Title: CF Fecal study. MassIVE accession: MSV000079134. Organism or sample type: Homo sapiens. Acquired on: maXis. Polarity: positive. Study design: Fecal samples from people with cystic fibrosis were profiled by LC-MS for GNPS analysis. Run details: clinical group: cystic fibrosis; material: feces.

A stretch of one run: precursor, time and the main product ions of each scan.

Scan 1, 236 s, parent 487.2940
peak(487.288, 0.12); peak(484.757, 0.06); peak(476.773, 0.06); peak(476.271, 0.05); peak(471.279, 0.06); peak(459.283, 0.08); peak(427.253, 0.08); peak(415.255, 0.17); peak(383.227, 0.11); peak(371.228, 0.13); peak(327.201, 0.14); peak(309.191, 0.08); peak(302.182, 0.08); peak(283.175, 0.12); peak(280.172, 0.08); peak(277.163, 0.05); peak(265.165, 0.07); peak(258.160, 0.11); peak(239.148, 0.12); peak(236.144, 0.10); peak(233.139, 0.10); peak(221.138, 0.18); peak(215.127, 0.05); peak(214.131, 0.07); peak(195.123, 0.06); peak(189.113, 0.12); peak(178.114, 0.07); peak(177.112, 0.78); peak(175.096, 0.07); peak(170.103, 0.07); peak(155.100, 0.06); peak(145.087, 0.13); peak(139.085, 0.06); peak(134.089, 0.08); peak(133.086, 1.00); peak(101.059, 0.09)

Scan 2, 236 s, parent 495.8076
peak(495.806, 0.22); peak(493.260, 0.14); peak(488.296, 0.12); peak(487.793, 0.27); peak(487.293, 0.46); peak(481.262, 0.08); peak(476.303, 0.05); peak(471.278, 0.06); peak(465.281, 0.06); peak(459.282, 0.06); peak(437.235, 0.11); peak(415.253, 0.09); peak(405.209, 0.05); peak(393.209, 0.09); peak(361.186, 0.05); peak(349.183, 0.08); peak(327.201, 0.08); peak(302.182, 0.05); peak(283.174, 0.08); peak(280.170, 0.09); peak(269.145, 0.05); peak(265.164, 0.06); peak(258.156, 0.13); peak(239.149, 0.07); peak(236.144, 0.14); peak(233.139, 0.06); peak(221.137, 0.08); peak(214.130, 0.06); peak(195.122, 0.07); peak(189.112, 0.09); peak(177.112, 0.48); peak(175.097, 0.07); peak(166.090, 0.07); peak(145.086, 0.14); peak(134.090, 0.06); peak(133.086, 1.00)

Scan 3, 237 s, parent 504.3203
peak(504.318, 0.10); peak(499.287, 0.12); peak(498.786, 0.49); peak(498.284, 1.00); peak(496.811, 0.13); peak(496.309, 0.30); peak(495.805, 0.62); peak(493.263, 0.07); peak(488.298, 0.14); peak(487.795, 0.42); peak(487.295, 0.71); peak(481.263, 0.08); peak(471.281, 0.06); peak(465.278, 0.08); peak(449.236, 0.08); peak(437.236, 0.16); peak(415.254, 0.06); peak(405.209, 0.08); peak(393.210, 0.10); peak(349.186, 0.09); peak(320.160, 0.06); peak(313.173, 0.06); peak(305.158, 0.09); peak(280.168, 0.08); peak(269.148, 0.08); peak(265.164, 0.06); peak(258.158, 0.10); peak(247.134, 0.07); peak(233.139, 0.08); peak(225.119, 0.07); peak(221.139, 0.10); peak(214.132, 0.06); peak(177.113, 0.34); peak(175.097, 0.06); peak(145.085, 0.08); peak(133.086, 0.65)

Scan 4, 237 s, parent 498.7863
peak(498.786, 0.15); peak(496.306, 0.13); peak(495.807, 0.12); peak(493.261, 0.18); peak(488.298, 0.12); peak(487.796, 0.26); peak(487.291, 0.43); peak(481.263, 0.23); peak(459.281, 0.12); peak(449.234, 0.17); peak(437.234, 0.29); peak(415.254, 0.12); peak(405.209, 0.15); peak(393.211, 0.22); peak(371.228, 0.11); peak(349.182, 0.19); peak(335.189, 0.10); peak(327.201, 0.12); peak(313.171, 0.10); peak(309.189, 0.11); peak(305.158, 0.12); peak(302.183, 0.13); peak(283.173, 0.13); peak(247.134, 0.10); peak(239.149, 0.16); peak(236.144, 0.15); peak(221.138, 0.20); peak(217.105, 0.09); peak(214.128, 0.13); peak(178.117, 0.10); peak(177.112, 0.57); peak(145.086, 0.15); peak(134.089, 0.12); peak(133.087, 1.00); peak(131.069, 0.09); peak(101.060, 0.14)

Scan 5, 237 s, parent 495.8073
peak(495.804, 0.18); peak(494.259, 0.10); peak(493.260, 0.20); peak(487.792, 0.21); peak(487.294, 0.44); peak(481.260, 0.09); peak(459.285, 0.13); peak(437.237, 0.17); peak(415.254, 0.08); peak(405.208, 0.07); peak(393.210, 0.11); peak(371.229, 0.08); peak(353.216, 0.06); peak(327.203, 0.09); peak(305.156, 0.09); peak(283.177, 0.12); peak(280.173, 0.08); peak(265.166, 0.09); peak(258.155, 0.18); peak(239.148, 0.16); peak(236.145, 0.11); peak(233.139, 0.07); peak(221.137, 0.19); peak(215.129, 0.10); peak(214.129, 0.10); peak(195.123, 0.09); peak(189.112, 0.10); peak(180.104, 0.07); peak(178.116, 0.08); peak(177.113, 0.48); peak(145.086, 0.15); peak(144.076, 0.07); peak(134.089, 0.08); peak(133.086, 1.00); peak(102.068, 0.07); peak(101.060, 0.08)

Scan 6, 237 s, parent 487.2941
peak(487.297, 0.15); peak(484.299, 0.10); peak(478.788, 0.07); peak(476.280, 0.07); peak(459.275, 0.12); peak(427.255, 0.08); peak(415.254, 0.08); peak(383.225, 0.09); peak(371.227, 0.23); peak(327.202, 0.15); peak(309.191, 0.08); peak(302.188, 0.07); peak(295.174, 0.07); peak(283.174, 0.21); peak(280.171, 0.15); peak(267.156, 0.07); peak(265.165, 0.10); peak(258.155, 0.17); peak(239.149, 0.11); peak(236.142, 0.17); peak(221.140, 0.18); peak(214.129, 0.12); peak(205.123, 0.07); peak(195.121, 0.15); peak(189.114, 0.17); peak(178.115, 0.07); peak(177.111, 1.00); peak(175.097, 0.09); peak(161.097, 0.06); peak(155.099, 0.11); peak(145.088, 0.09); peak(144.079, 0.07); peak(134.092, 0.11); peak(133.086, 0.95); peak(131.069, 0.10); peak(101.061, 0.07)

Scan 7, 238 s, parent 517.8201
peak(517.820, 0.33); peak(510.309, 0.11); peak(509.808, 0.40); peak(509.307, 0.91); peak(493.265, 0.08); peak(481.262, 0.13); peak(471.281, 0.07); peak(459.280, 0.09); peak(449.240, 0.07); peak(437.236, 0.13); peak(415.252, 0.08); peak(393.208, 0.11); peak(371.227, 0.16); peak(349.183, 0.07); peak(327.203, 0.11); peak(305.154, 0.10); peak(302.183, 0.08); peak(295.168, 0.07); peak(283.175, 0.10); peak(280.170, 0.10); peak(269.148, 0.07); peak(265.163, 0.07); peak(258.158, 0.18); peak(239.150, 0.14); peak(236.144, 0.10); peak(221.139, 0.24); peak(215.128, 0.09); peak(214.131, 0.08); peak(195.123, 0.10); peak(189.113, 0.13); peak(178.114, 0.08); peak(177.113, 0.74); peak(175.098, 0.10); peak(145.086, 0.15); peak(134.091, 0.07); peak(133.086, 1.00)

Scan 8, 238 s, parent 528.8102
peak(528.807, 0.35); peak(526.835, 0.05); peak(526.331, 0.09); peak(525.289, 0.11); peak(521.301, 0.13); peak(520.799, 0.52); peak(520.298, 1.00); peak(519.320, 0.05); peak(518.820, 0.11); peak(518.322, 0.33); peak(517.821, 0.56); peak(510.308, 0.12); peak(509.807, 0.16); peak(509.306, 0.49); peak(493.261, 0.07); peak(481.262, 0.13); peak(476.269, 0.06); peak(449.234, 0.09); peak(437.236, 0.16); peak(405.208, 0.07); peak(393.210, 0.11); peak(349.183, 0.10); peak(313.173, 0.05); peak(305.159, 0.07); peak(291.160, 0.07); peak(265.162, 0.05); peak(261.131, 0.05); peak(239.148, 0.07); peak(221.138, 0.07); peak(217.102, 0.05); peak(195.123, 0.05); peak(177.112, 0.42); peak(145.086, 0.08); peak(144.077, 0.05); peak(134.090, 0.05); peak(133.086, 0.52)

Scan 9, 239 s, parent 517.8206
peak(517.818, 0.22); peak(510.303, 0.08); peak(509.808, 0.19); peak(509.308, 0.38); peak(493.264, 0.07); peak(481.261, 0.12); peak(476.303, 0.05); peak(459.279, 0.09); peak(449.236, 0.07); peak(437.234, 0.11); peak(415.256, 0.07); peak(405.212, 0.07); peak(393.211, 0.07); peak(371.225, 0.11); peak(349.183, 0.05); peak(327.200, 0.09); peak(305.155, 0.07); peak(302.184, 0.08); peak(291.160, 0.06); peak(283.177, 0.10); peak(280.172, 0.06); peak(265.163, 0.07); peak(247.136, 0.05); peak(239.149, 0.09); peak(236.145, 0.08); peak(233.139, 0.05); peak(221.139, 0.12); peak(217.102, 0.05); peak(214.132, 0.07); peak(199.181, 0.06); peak(189.113, 0.10); peak(178.115, 0.06); peak(177.113, 0.71); peak(145.087, 0.16); peak(133.086, 1.00); peak(101.059, 0.07)

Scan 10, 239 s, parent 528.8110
peak(528.811, 0.24); peak(526.328, 0.09); peak(525.287, 0.06); peak(521.296, 0.15); peak(520.799, 0.32); peak(520.298, 0.72); peak(518.820, 0.11); peak(518.320, 0.19); peak(517.818, 0.35); peak(510.306, 0.11); peak(509.807, 0.13); peak(509.306, 0.29); peak(481.263, 0.09); peak(459.280, 0.09); peak(437.236, 0.09); peak(415.253, 0.06); peak(405.209, 0.06); peak(393.209, 0.10); peak(371.229, 0.11); peak(349.183, 0.06); peak(327.201, 0.14); peak(305.157, 0.07); peak(291.162, 0.06); peak(283.173, 0.11); peak(280.171, 0.07); peak(277.162, 0.09); peak(239.148, 0.09); peak(236.143, 0.06); peak(221.139, 0.14); peak(214.132, 0.07); peak(192.117, 0.05); peak(189.113, 0.06); peak(177.112, 0.62); peak(145.087, 0.08); peak(133.086, 1.00); peak(131.070, 0.05)

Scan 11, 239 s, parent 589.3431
peak(589.343, 0.49); peak(587.831, 0.11); peak(587.323, 0.11); peak(578.324, 0.09); peak(545.315, 0.10); peak(463.259, 0.11); peak(459.288, 0.11); peak(419.227, 0.12); peak(416.260, 0.09); peak(415.253, 0.13); peak(375.201, 0.16); peak(371.228, 0.27); peak(349.180, 0.08); peak(343.175, 0.09); peak(327.200, 0.23); peak(305.158, 0.10); peak(294.169, 0.10); peak(287.154, 0.15); peak(283.176, 0.30); peak(265.162, 0.11); peak(250.138, 0.09); peak(243.122, 0.20); peak(239.150, 0.28); peak(221.138, 0.19); peak(201.113, 0.08); peak(199.095, 0.15); peak(195.123, 0.23); peak(177.112, 0.86); peak(175.095, 0.15); peak(155.070, 0.10); peak(139.076, 0.10); peak(137.061, 0.16); peak(133.086, 1.00); peak(131.072, 0.09); peak(102.063, 0.08); peak(100.054, 0.08)

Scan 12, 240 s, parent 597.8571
peak(597.855, 0.35); peak(591.351, 0.14); peak(590.854, 0.19); peak(590.354, 0.19); peak(589.846, 0.25); peak(589.343, 0.30); peak(449.258, 0.10); peak(437.231, 0.10); peak(415.258, 0.12); peak(393.204, 0.12); peak(371.232, 0.14); peak(351.205, 0.10); peak(349.184, 0.14); peak(331.179, 0.22); peak(328.184, 0.12); peak(327.204, 0.15); peak(314.206, 0.11); peak(305.159, 0.14); peak(295.176, 0.10); peak(287.147, 0.16); peak(283.173, 0.15); peak(272.159, 0.12); peak(243.120, 0.11); peak(239.148, 0.21); peak(221.139, 0.20); peak(217.103, 0.13); peak(205.098, 0.15); peak(199.096, 0.11); peak(189.110, 0.11); peak(177.112, 0.57); peak(155.072, 0.17); peak(145.084, 0.13); peak(134.088, 0.11); peak(133.086, 1.00); peak(131.069, 0.11); peak(101.059, 0.11)

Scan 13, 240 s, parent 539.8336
peak(539.833, 0.38); peak(537.287, 0.16); peak(532.325, 0.07); peak(531.822, 0.19); peak(531.320, 0.54); peak(525.286, 0.07); peak(509.305, 0.08); peak(487.293, 0.08); peak(481.261, 0.14); peak(459.284, 0.07); peak(449.239, 0.07); peak(437.235, 0.10); peak(415.257, 0.07); peak(393.208, 0.11); peak(371.227, 0.07); peak(349.182, 0.08); peak(327.203, 0.09); peak(321.193, 0.07); peak(313.172, 0.06); peak(309.191, 0.06); peak(302.185, 0.07); peak(283.175, 0.09); peak(280.168, 0.07); peak(258.156, 0.07); peak(239.150, 0.16); peak(225.121, 0.06); peak(221.137, 0.18); peak(195.122, 0.11); peak(189.111, 0.09); peak(178.116, 0.07); peak(177.113, 0.48); peak(175.098, 0.06); peak(145.086, 0.18); peak(134.089, 0.13); peak(133.086, 1.00); peak(101.060, 0.09)

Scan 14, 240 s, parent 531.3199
peak(531.319, 0.26); peak(520.801, 0.08); peak(520.296, 0.13); peak(509.801, 0.07); peak(460.278, 0.07); peak(459.280, 0.07); peak(415.254, 0.08); peak(383.227, 0.06); peak(371.227, 0.16); peak(346.206, 0.05); peak(327.202, 0.15); peak(309.193, 0.08); peak(302.183, 0.08); peak(295.174, 0.07); peak(283.176, 0.14); peak(280.173, 0.12); peak(277.166, 0.07); peak(265.163, 0.11); peak(258.156, 0.14); peak(239.151, 0.14); peak(236.144, 0.14); peak(233.137, 0.09); peak(221.137, 0.33); peak(214.130, 0.11); peak(195.124, 0.08); peak(192.117, 0.06); peak(189.112, 0.11); peak(178.114, 0.07); peak(177.112, 0.78); peak(175.097, 0.12); peak(170.104, 0.07); peak(155.099, 0.08); peak(145.085, 0.19); peak(134.091, 0.07); peak(133.086, 1.00); peak(101.060, 0.07)

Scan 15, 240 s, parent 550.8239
peak(550.821, 0.52); peak(548.848, 0.22); peak(548.346, 0.21); peak(543.313, 0.21); peak(542.811, 0.63); peak(542.310, 1.00); peak(540.833, 0.20); peak(540.334, 0.42); peak(539.834, 0.67); peak(537.287, 0.07); peak(532.323, 0.09); peak(531.821, 0.18); peak(531.319, 0.46); peak(525.288, 0.14); peak(487.294, 0.09); peak(481.260, 0.15); peak(459.279, 0.08); peak(437.235, 0.18); peak(393.212, 0.18); peak(349.184, 0.11); peak(327.198, 0.11); peak(305.160, 0.09); peak(283.172, 0.08); peak(280.170, 0.11); peak(269.148, 0.08); peak(261.132, 0.07); peak(258.158, 0.11); peak(239.147, 0.07); peak(236.143, 0.08); peak(221.139, 0.24); peak(195.123, 0.10); peak(178.117, 0.13); peak(177.112, 0.55); peak(175.095, 0.09); peak(145.086, 0.14); peak(133.086, 0.87)

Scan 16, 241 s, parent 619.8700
peak(619.868, 0.67); peak(613.366, 0.16); peak(612.863, 0.21); peak(612.362, 0.36); peak(611.856, 0.35); peak(611.358, 0.71); peak(589.347, 0.12); peak(568.340, 0.20); peak(540.008, 0.16); peak(525.284, 0.15); peak(488.260, 0.16); peak(481.264, 0.21); peak(448.758, 0.15); peak(437.238, 0.36); peak(415.251, 0.26); peak(371.230, 0.16); peak(349.186, 0.28); peak(331.173, 0.21); peak(327.200, 0.16); peak(305.157, 0.17); peak(287.150, 0.19); peak(283.174, 0.27); peak(273.172, 0.13); peak(261.131, 0.27); peak(243.126, 0.14); peak(239.149, 0.23); peak(221.139, 0.28); peak(217.104, 0.13); peak(195.121, 0.24); peak(185.088, 0.17); peak(177.111, 0.77); peak(175.096, 0.15); peak(155.071, 0.18); peak(151.096, 0.20); peak(134.089, 0.21); peak(133.086, 1.00)

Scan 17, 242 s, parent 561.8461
peak(561.844, 0.31); peak(559.335, 0.07); peak(554.335, 0.11); peak(553.831, 0.21); peak(553.332, 0.41); peak(525.285, 0.10); peak(509.299, 0.06); peak(493.262, 0.06); peak(481.257, 0.06); peak(476.304, 0.06); peak(459.280, 0.12); peak(437.235, 0.17); peak(420.762, 0.07); peak(415.249, 0.08); peak(393.209, 0.11); peak(354.721, 0.06); peak(349.184, 0.09); peak(333.212, 0.06); peak(327.202, 0.15); peak(324.193, 0.09); peak(310.692, 0.07); peak(302.186, 0.07); peak(288.689, 0.06); peak(283.174, 0.11); peak(258.157, 0.06); peak(239.147, 0.13); peak(221.138, 0.17); peak(189.110, 0.06); peak(178.116, 0.08); peak(177.112, 0.49); peak(175.097, 0.05); peak(145.087, 0.15); peak(134.091, 0.06); peak(133.086, 1.00); peak(131.070, 0.13); peak(101.060, 0.08)

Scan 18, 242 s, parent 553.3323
peak(553.326, 0.27); peak(550.819, 0.07); peak(542.813, 0.11); peak(542.314, 0.14); peak(503.301, 0.08); peak(459.282, 0.11); peak(415.256, 0.18); peak(393.214, 0.07); peak(383.231, 0.07); peak(371.225, 0.16); peak(353.220, 0.07); peak(327.201, 0.15); peak(324.201, 0.08); peak(321.189, 0.09); peak(309.189, 0.09); peak(302.185, 0.10); peak(283.175, 0.11); peak(280.170, 0.10); peak(265.162, 0.08); peak(258.157, 0.12); peak(239.147, 0.11); peak(236.144, 0.13); peak(233.139, 0.07); peak(221.139, 0.19); peak(215.127, 0.08); peak(214.130, 0.13); peak(195.122, 0.08); peak(178.116, 0.08); peak(177.112, 0.66); peak(175.096, 0.11); peak(155.097, 0.07); peak(145.086, 0.14); peak(134.090, 0.08); peak(133.086, 1.00); peak(102.067, 0.07); peak(101.061, 0.08)

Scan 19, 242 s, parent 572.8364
peak(572.835, 0.86); peak(570.859, 0.16); peak(570.358, 0.32); peak(565.823, 0.12); peak(565.327, 0.18); peak(564.825, 0.69); peak(564.323, 1.00); peak(563.349, 0.09); peak(562.849, 0.26); peak(562.347, 0.50); peak(561.845, 0.77); peak(554.340, 0.09); peak(553.832, 0.25); peak(553.330, 0.51); peak(542.815, 0.08); peak(537.289, 0.17); peak(526.290, 0.14); peak(525.287, 0.25); peak(493.258, 0.13); peak(481.259, 0.22); peak(449.242, 0.09); peak(437.234, 0.24); peak(393.209, 0.15); peak(354.724, 0.09); peak(349.183, 0.14); peak(324.196, 0.08); peak(305.158, 0.15); peak(291.161, 0.11); peak(265.167, 0.11); peak(239.146, 0.09); peak(233.138, 0.08); peak(221.138, 0.31); peak(178.115, 0.10); peak(177.112, 0.52); peak(134.091, 0.08); peak(133.086, 0.91)

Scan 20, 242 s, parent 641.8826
peak(641.881, 0.45); peak(635.380, 0.06); peak(634.878, 0.09); peak(634.369, 0.24); peak(633.866, 0.26); peak(633.370, 0.37); peak(630.328, 0.06); peak(525.290, 0.08); peak(481.263, 0.13); peak(437.234, 0.07); peak(426.249, 0.07); peak(419.225, 0.06); peak(393.216, 0.06); peak(388.255, 0.06); peak(375.202, 0.11); peak(349.180, 0.11); peak(331.176, 0.09); peak(327.201, 0.11); peak(305.155, 0.10); peak(287.147, 0.15); peak(283.176, 0.11); peak(265.165, 0.06); peak(261.129, 0.11); peak(243.121, 0.08); peak(239.148, 0.13); peak(221.139, 0.10); peak(217.103, 0.09); peak(195.122, 0.17); peak(178.116, 0.07); peak(177.112, 0.54); peak(175.094, 0.07); peak(155.072, 0.11); peak(137.057, 0.08); peak(134.090, 0.09); peak(133.086, 1.00); peak(111.045, 0.09)

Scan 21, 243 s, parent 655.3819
peak(655.378, 0.78); peak(653.881, 0.14); peak(653.373, 0.17); peak(652.872, 0.15); peak(652.340, 0.06); peak(645.870, 0.06); peak(645.368, 0.15); peak(644.861, 0.11); peak(644.359, 0.16); peak(481.262, 0.14); peak(459.284, 0.08); peak(419.226, 0.06); peak(415.253, 0.10); peak(393.212, 0.12); peak(375.201, 0.07); peak(371.227, 0.09); peak(331.173, 0.09); peak(327.202, 0.16); peak(287.148, 0.11); peak(283.175, 0.13); peak(265.164, 0.10); peak(261.132, 0.07); peak(243.125, 0.10); peak(239.150, 0.09); peak(221.139, 0.13); peak(195.121, 0.10); peak(177.112, 0.50); peak(175.099, 0.06); peak(155.069, 0.09); peak(145.086, 0.05); peak(137.061, 0.11); peak(134.088, 0.05); peak(133.086, 1.00); peak(131.070, 0.05); peak(113.059, 0.08); peak(111.044, 0.08)

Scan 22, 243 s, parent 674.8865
peak(674.884, 1.00); peak(672.909, 0.31); peak(672.409, 0.49); peak(668.377, 0.09); peak(667.881, 0.19); peak(667.377, 0.32); peak(666.873, 0.53); peak(666.374, 0.77); peak(665.910, 0.08); peak(665.404, 0.18); peak(664.902, 0.45); peak(664.395, 0.47); peak(663.897, 0.58); peak(656.895, 0.08); peak(656.387, 0.12); peak(655.881, 0.14); peak(655.383, 0.18); peak(569.311, 0.10); peak(525.284, 0.11); peak(481.261, 0.17); peak(463.252, 0.09); peak(437.235, 0.17); peak(393.208, 0.12); peak(371.226, 0.09); peak(349.183, 0.17); peak(305.156, 0.18); peak(287.149, 0.07); peak(283.173, 0.14); peak(261.130, 0.08); peak(239.150, 0.12); peak(221.139, 0.09); peak(217.104, 0.08); peak(177.111, 0.44); peak(155.070, 0.08); peak(133.086, 0.72); peak(111.044, 0.08)

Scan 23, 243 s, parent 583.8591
peak(583.856, 0.27); peak(581.324, 0.12); peak(581.214, 0.08); peak(576.351, 0.15); peak(575.849, 0.24); peak(575.343, 0.28); peak(569.312, 0.12); peak(562.350, 0.08); peak(525.290, 0.09); peak(503.299, 0.08); peak(493.258, 0.08); peak(481.262, 0.16); peak(459.282, 0.09); peak(437.236, 0.14); peak(415.257, 0.14); peak(349.186, 0.08); peak(327.202, 0.15); peak(313.171, 0.11); peak(310.696, 0.08); peak(309.191, 0.11); peak(302.180, 0.09); peak(277.163, 0.09); peak(265.164, 0.10); peak(263.135, 0.08); peak(258.151, 0.11); peak(239.149, 0.09); peak(221.140, 0.21); peak(188.102, 0.08); peak(178.114, 0.17); peak(177.112, 0.48); peak(175.095, 0.08); peak(151.040, 0.08); peak(145.086, 0.19); peak(133.086, 1.00); peak(124.080, 0.11); peak(102.066, 0.08)

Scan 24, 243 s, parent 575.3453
peak(575.339, 0.48); peak(573.349, 0.11); peak(572.840, 0.11); peak(564.830, 0.09); peak(564.322, 0.12); peak(548.327, 0.08); peak(547.334, 0.14); peak(525.288, 0.09); peak(503.303, 0.12); peak(459.282, 0.11); peak(415.252, 0.08); peak(371.226, 0.16); peak(327.201, 0.25); peak(302.179, 0.08); peak(283.173, 0.24); peak(280.171, 0.11); peak(277.163, 0.14); peak(265.165, 0.12); peak(258.158, 0.11); peak(239.148, 0.12); peak(236.140, 0.08); peak(233.137, 0.11); peak(222.144, 0.08); peak(221.137, 0.35); peak(214.132, 0.19); peak(195.122, 0.08); peak(190.115, 0.10); peak(189.110, 0.18); peak(178.117, 0.11); peak(177.111, 0.81); peak(175.098, 0.09); peak(145.086, 0.15); peak(133.085, 1.00); peak(131.071, 0.08); peak(124.081, 0.07); peak(101.059, 0.08)

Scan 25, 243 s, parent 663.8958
peak(663.895, 0.75); peak(662.324, 0.12); peak(661.315, 0.13); peak(656.390, 0.24); peak(655.886, 0.31); peak(655.380, 0.26); peak(633.379, 0.08); peak(520.326, 0.10); peak(481.262, 0.10); peak(463.257, 0.10); peak(437.234, 0.13); peak(393.209, 0.10); peak(375.202, 0.11); peak(349.180, 0.12); peak(331.173, 0.10); peak(321.180, 0.18); peak(305.158, 0.13); peak(287.147, 0.20); peak(284.163, 0.09); peak(283.176, 0.17); peak(279.171, 0.09); peak(269.135, 0.09); peak(264.142, 0.09); peak(263.138, 0.16); peak(261.131, 0.15); peak(239.146, 0.16); peak(221.139, 0.14); peak(217.101, 0.16); peak(199.098, 0.09); peak(195.121, 0.10); peak(177.113, 0.51); peak(175.096, 0.09); peak(134.089, 0.11); peak(133.085, 1.00); peak(131.068, 0.09); peak(111.043, 0.14)

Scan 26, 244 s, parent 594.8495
peak(594.848, 0.65); peak(592.872, 0.22); peak(592.369, 0.23); peak(587.833, 0.09); peak(587.335, 0.12); peak(586.840, 0.37); peak(586.337, 0.61); peak(585.359, 0.09); peak(584.858, 0.09); peak(584.359, 0.40); peak(583.861, 0.34); peak(575.845, 0.15); peak(575.344, 0.16); peak(481.258, 0.15); peak(437.233, 0.14); peak(415.248, 0.08); peak(393.208, 0.14); peak(371.226, 0.11); peak(327.201, 0.08); peak(324.193, 0.09); peak(305.153, 0.11); peak(284.178, 0.07); peak(261.125, 0.08); peak(239.146, 0.07); peak(233.135, 0.09); peak(221.136, 0.11); peak(195.122, 0.08); peak(179.126, 0.07); peak(177.112, 0.43); peak(175.096, 0.12); peak(166.092, 0.08); peak(145.085, 0.10); peak(144.078, 0.07); peak(133.085, 1.00); peak(124.077, 0.09); peak(101.058, 0.10)

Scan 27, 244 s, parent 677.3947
peak(677.390, 0.92); peak(675.893, 0.15); peak(675.383, 0.22); peak(674.882, 0.29); peak(674.353, 0.10); peak(667.378, 0.09); peak(666.875, 0.19); peak(666.370, 0.16); peak(525.287, 0.08); peak(481.259, 0.08); peak(463.253, 0.07); peak(459.278, 0.06); peak(437.239, 0.11); peak(415.256, 0.07); peak(371.227, 0.18); peak(349.181, 0.10); peak(331.175, 0.08); peak(327.202, 0.15); peak(305.157, 0.07); peak(287.149, 0.08); peak(283.174, 0.18); peak(265.164, 0.06); peak(261.132, 0.06); peak(243.119, 0.06); peak(239.148, 0.10); peak(221.138, 0.15); peak(199.094, 0.06); peak(195.122, 0.10); peak(177.113, 0.53); peak(155.070, 0.09); peak(137.061, 0.09); peak(134.089, 0.06); peak(133.086, 1.00); peak(131.070, 0.11); peak(113.059, 0.08); peak(111.044, 0.11)

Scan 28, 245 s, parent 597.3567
peak(597.354, 0.36); peak(595.345, 0.11); peak(595.217, 0.09); peak(594.848, 0.18); peak(591.355, 0.11); peak(586.843, 0.15); peak(586.327, 0.10); peak(525.289, 0.13); peak(504.316, 0.10); peak(503.304, 0.13); peak(471.285, 0.10); peak(415.254, 0.14); peak(383.225, 0.13); peak(365.227, 0.12); peak(355.224, 0.09); peak(295.174, 0.09); peak(269.144, 0.10); peak(266.169, 0.09); peak(265.163, 0.12); peak(258.155, 0.14); peak(239.149, 0.25); peak(233.139, 0.10); peak(221.139, 0.23); peak(219.127, 0.10); peak(205.069, 0.09); peak(192.117, 0.10); peak(179.070, 0.10); peak(178.117, 0.12); peak(177.112, 0.72); peak(175.095, 0.13); peak(171.100, 0.09); peak(145.086, 0.19); peak(143.121, 0.11); peak(134.090, 0.10); peak(133.086, 1.00); peak(120.081, 0.19)

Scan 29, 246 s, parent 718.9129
peak(718.912, 1.00); peak(716.936, 0.31); peak(716.436, 0.35); peak(711.905, 0.05); peak(711.407, 0.16); peak(710.902, 0.26); peak(710.401, 0.41); peak(709.924, 0.07); peak(709.430, 0.09); peak(708.927, 0.26); peak(708.425, 0.23); peak(707.921, 0.35); peak(700.410, 0.04); peak(699.908, 0.06); peak(699.411, 0.05); peak(525.288, 0.07); peak(481.261, 0.11); peak(437.234, 0.12); peak(419.224, 0.06); peak(393.211, 0.07); peak(375.200, 0.07); peak(349.184, 0.09); peak(331.177, 0.05); peak(327.203, 0.05); peak(305.158, 0.10); peak(287.149, 0.05); peak(283.174, 0.05); peak(261.132, 0.11); peak(243.122, 0.06); peak(239.152, 0.05); peak(221.138, 0.06); peak(177.112, 0.29); peak(155.069, 0.09); peak(137.060, 0.09); peak(133.086, 0.57); peak(131.070, 0.05)

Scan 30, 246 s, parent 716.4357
peak(716.435, 1.00); peak(711.404, 0.17); peak(710.896, 0.28); peak(710.398, 0.42); peak(709.926, 0.09); peak(709.423, 0.20); peak(708.923, 0.32); peak(708.424, 0.47); peak(707.920, 0.85); peak(699.917, 0.09); peak(699.402, 0.19); peak(569.315, 0.12); peak(525.283, 0.13); peak(481.263, 0.17); peak(437.236, 0.23); peak(393.211, 0.14); peak(349.184, 0.14); peak(331.172, 0.07); peak(327.202, 0.09); peak(305.157, 0.11); peak(287.149, 0.07); peak(283.176, 0.10); peak(263.138, 0.08); peak(261.130, 0.09); peak(251.104, 0.07); peak(239.149, 0.12); peak(221.140, 0.10); peak(217.104, 0.09); peak(177.111, 0.55); peak(175.097, 0.08); peak(155.070, 0.09); peak(134.088, 0.09); peak(133.086, 0.78); peak(131.069, 0.09); peak(113.060, 0.07); peak(111.043, 0.09)
